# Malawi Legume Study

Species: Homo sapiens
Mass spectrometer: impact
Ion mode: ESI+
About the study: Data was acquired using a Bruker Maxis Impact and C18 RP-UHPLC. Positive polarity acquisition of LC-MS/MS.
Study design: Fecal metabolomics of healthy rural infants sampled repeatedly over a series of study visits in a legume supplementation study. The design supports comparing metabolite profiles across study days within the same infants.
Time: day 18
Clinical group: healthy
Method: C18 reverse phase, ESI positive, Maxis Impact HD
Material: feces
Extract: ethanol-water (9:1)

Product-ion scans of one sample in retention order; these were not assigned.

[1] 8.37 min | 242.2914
# dominant, >40%
85.099,216.837,218.014
# intermediate, 10-40%
174.097,200.128

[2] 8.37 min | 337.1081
# dominant, >40%
337.111
# minor, <10%
86.060,125.019,169.036,171.160,179.955,190.908,196.077,223.865,267.876,289.967,296.146,308.915,317.296,317.965,335.200,335.227

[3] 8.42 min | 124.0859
# dominant, >40%
124.087
# minor, <10%
83.061,91.000,116.971

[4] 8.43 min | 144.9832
# dominant, >40%
121.966
# intermediate, 10-40%
131.960,144.982
# minor, <10%
123.954,128.096

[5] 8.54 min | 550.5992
# dominant, >40%
298.346
# intermediate, 10-40%
195.949,207.996,225.143,243.944,251.175,252.226,282.281,284.821,296.260,296.686,299.354,300.962,338.974,340.790,378.802,505.131,547.577

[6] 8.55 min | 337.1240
# dominant, >40%
86.111,93.069,252.872,297.132,309.911,335.224
# intermediate, 10-40%
95.086,243.206,275.925

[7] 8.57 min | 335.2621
# dominant, >40%
85.064,133.100,152.065,175.152,273.143,303.291,313.172,333.178,335.265
# intermediate, 10-40%
254.886,333.275

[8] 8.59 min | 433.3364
# dominant, >40%
163.040,181.050
# intermediate, 10-40%
90.976,158.965,164.040,182.054,320.861
# minor, <10%
100.119,139.072,145.034,149.025,163.007,184.890,195.000,226.948,388.831,431.239,431.365

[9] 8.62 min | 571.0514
# dominant, >40%
571.056
# intermediate, 10-40%
300.288,568.566
# minor, <10%
114.092,135.000,162.118,168.036,177.888,186.112,215.145,233.179,271.288,282.278,312.325,346.788,472.398,561.363,568.412

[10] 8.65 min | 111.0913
# dominant, >40%
88.007,97.011,106.014
# intermediate, 10-40%
78.999,84.044,89.001,98.009,100.011,105.980,107.011,111.089
# minor, <10%
106.141

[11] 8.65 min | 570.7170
# dominant, >40%
570.722
# intermediate, 10-40%
568.569
# minor, <10%
177.130,185.894,200.963,211.159,252.271,284.285,284.807,300.291,301.302,315.065,410.771,479.247,553.063,561.258,565.606,568.893

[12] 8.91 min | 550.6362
# dominant, >40%
550.630
# intermediate, 10-40%
298.350
# minor, <10%
87.024,216.924,262.248,277.272,281.289,284.315,284.810,313.282,381.265,383.112,446.714,475.248,504.652,529.446,547.415,548.384

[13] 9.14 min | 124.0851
# dominant, >40%
124.087
# minor, <10%
80.050,83.058,102.959,115.958

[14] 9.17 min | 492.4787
# dominant, >40%
264.270,492.473
# intermediate, 10-40%
90.974,158.966,236.244,237.246,252.275,257.998,265.276,474.473
# minor, <10%
107.965,142.061,187.032,190.966,258.947,282.280,286.995,446.814

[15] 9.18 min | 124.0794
# dominant, >40%
82.063,83.061,84.037,84.080,102.958,107.060

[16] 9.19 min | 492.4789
# dominant, >40%
236.239,264.269,492.484
# intermediate, 10-40%
158.963,237.239,252.269,254.259,265.274,282.283
# minor, <10%
90.975,129.044,184.888,254.168,326.874,378.820,421.204,453.376,474.470

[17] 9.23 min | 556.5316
# dominant, >40%
538.518,556.526
# intermediate, 10-40%
80.947,216.927,266.261,270.289,271.285,284.297,284.817,352.798,520.500,536.498,539.522,540.533,554.369,554.501
# minor, <10%
267.284,297.211

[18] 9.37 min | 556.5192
# dominant, >40%
264.267,282.279,538.519,556.526
# intermediate, 10-40%
82.943,252.271,265.254,270.281,300.290,318.296,536.497,537.507,539.525,553.854,554.382
# minor, <10%
218.924,520.515,539.112

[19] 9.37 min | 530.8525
# dominant, >40%
226.951
# intermediate, 10-40%
90.976,158.966,362.929
# minor, <10%
115.076,135.090,148.937,158.938,190.896,191.909,219.056,227.961,238.112,279.963,325.270,368.997,396.060,487.819

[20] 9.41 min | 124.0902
# dominant, >40%
124.087
# minor, <10%
83.061,115.964

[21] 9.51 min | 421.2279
# dominant, >40%
421.229
# intermediate, 10-40%
90.977,133.085,158.962,195.124,321.141,419.274
# minor, <10%
85.103,135.070,155.004,167.097,221.059,268.025,281.142,315.118,360.148,360.895,383.002

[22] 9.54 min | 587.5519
# dominant, >40%
587.551
# minor, <10%
216.925,250.864,283.269,353.816,354.903,359.122,361.312,363.201,418.249,420.892,421.064,583.396,584.071,584.708,585.070,585.143,585.491

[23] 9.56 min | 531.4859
# dominant, >40%
226.950,531.489
# intermediate, 10-40%
158.963
# minor, <10%
90.972,163.004,184.890,256.239,273.066,302.987,329.202,379.201,394.816,396.929,465.243,493.003,510.991,529.422,529.548

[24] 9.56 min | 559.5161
# dominant, >40%
559.516
# intermediate, 10-40%
216.922,226.950,420.883
# minor, <10%
184.891,222.973,253.137,322.848,338.257,354.977,420.785,489.038,515.319,519.071,545.580,557.058,557.465,557.593

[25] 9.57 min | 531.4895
# dominant, >40%
531.487
# intermediate, 10-40%
226.950
# minor, <10%
90.976,135.091,158.968,200.860,226.915,227.954,242.916,295.318,350.901,395.962,398.987,425.127,489.004,529.302,529.369,529.556

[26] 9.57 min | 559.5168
# dominant, >40%
559.519
# intermediate, 10-40%
90.976,158.966,242.295,347.902
# minor, <10%
192.920,199.000,232.095,285.133,333.326,412.238,493.117,493.997,521.568,556.530,557.358,557.473,557.547

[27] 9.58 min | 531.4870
# dominant, >40%
531.488
# intermediate, 10-40%
226.951
# minor, <10%
90.977,158.965,226.899,227.950,294.934,329.247,334.995,362.923,390.978,396.879

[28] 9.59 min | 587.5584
# dominant, >40%
80.947,90.973,158.966,216.921,226.945,352.896,584.409
# intermediate, 10-40%
190.894,200.951,264.270,285.817,380.989,389.011,402.983,570.460,585.073,585.390,585.611

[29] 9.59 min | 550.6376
# dominant, >40%
550.630
# minor, <10%
80.946,90.976,106.963,119.087,181.017,210.941,226.954,260.899,264.272,277.273,298.355,299.347,350.022,411.775,481.141,481.862,548.498

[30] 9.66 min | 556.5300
# dominant, >40%
226.947,284.294,538.526,554.860,556.524
# intermediate, 10-40%
90.978,158.105,216.934,218.920,272.257,295.126,352.801,352.826,539.530,553.334,553.635,553.825,554.380
